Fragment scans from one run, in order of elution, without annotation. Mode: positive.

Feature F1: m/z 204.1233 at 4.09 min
86.0492|135
100.9642|132
102.9681|135
133.0441|132
139.1540|159
143.9588|156
145.0543|174
156.9710|143
169.0331|137
172.0373|169
183.0151|145
187.0001|248
190.0240|159
204.1249|999

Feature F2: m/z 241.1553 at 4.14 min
112.0481|266
140.0255|204
140.9200|196
152.0560|221
172.0449|191
172.9564|191
177.9581|200
194.0219|233
196.0973|208
205.9719|212
207.1379|246
210.9501|208
227.9674|187
241.1541|999

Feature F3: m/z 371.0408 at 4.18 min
94.9311|364
104.0525|357
150.0604|999
195.0091|428
199.9915|407
210.9847|357
233.0086|428
271.9368|507
293.0894|400
301.0369|357
329.0680|414
337.0551|421
347.0543|457
364.1063|378

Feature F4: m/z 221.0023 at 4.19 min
115.9587|448
133.0531|581
134.9521|581
136.9323|999
138.0512|459
143.0249|448
144.9935|520
154.0127|448
154.9618|632
159.0027|397
172.0396|397
180.9520|489
201.0841|459
218.9905|387

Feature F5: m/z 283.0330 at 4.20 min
104.0518|271
113.0543|261
134.9614|303
136.0586|275
136.9530|280
137.0444|999
150.0553|612
150.0743|434
169.0560|261
187.0369|257
193.9361|266
204.9145|290
236.0051|257
239.9591|247

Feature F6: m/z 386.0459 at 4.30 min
109.9927|645
142.9418|658
160.0300|658
170.0131|999
174.9943|670
196.9997|658
201.0081|683
212.0587|923
213.9964|670
247.0424|809
267.0613|708
301.0647|911
304.0426|797
347.9997|759

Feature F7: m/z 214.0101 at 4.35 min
97.9874|338
136.9261|390
137.0440|999
140.9966|376
142.9898|376
148.9527|473
170.0162|533
171.9947|406
182.9586|683
190.0056|451
192.9984|398
193.9693|346
200.9911|346
202.0949|406

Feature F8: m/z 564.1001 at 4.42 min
120.0845|85
170.0124|889
171.0159|113
188.0203|317
206.0290|111
232.0146|230
250.0255|165
251.9864|74
389.0458|999
390.0468|302
391.0389|171
406.0355|88
432.4949|78
458.0668|126

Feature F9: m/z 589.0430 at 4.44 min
56.0230|283
174.9998|278
200.9309|368
241.9681|273
249.0374|344
307.0984|269
323.0116|297
341.9617|292
347.0269|537
383.0259|283
421.0272|316
426.9922|999
428.9839|386
527.9465|363

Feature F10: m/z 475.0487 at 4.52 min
170.0175|970
176.0543|768
200.9700|634
211.0052|567
221.0140|586
238.9808|557
255.9416|596
294.9908|624
301.0084|768
302.0205|874
302.0288|999
310.9507|634
333.9851|586
351.9730|672

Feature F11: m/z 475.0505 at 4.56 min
139.0553|578
158.0479|710
170.0136|768
213.0316|520
217.0058|503
232.0141|719
295.0364|537
298.0085|528
301.0024|528
301.0265|834
302.0320|999
304.0329|537
322.0396|652
354.0309|512

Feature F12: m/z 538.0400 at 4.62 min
134.0434|515
152.0566|917
170.0131|604
176.0483|999
188.0196|447
211.9937|418
232.9522|485
250.9740|410
328.0448|492
336.0291|410
415.9938|425
440.4542|455
467.2407|440
475.9374|447

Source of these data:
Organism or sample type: Mus musculus
Acquired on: maXis
Material: brain
Data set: Autism MIA mouse model 20140808
Repository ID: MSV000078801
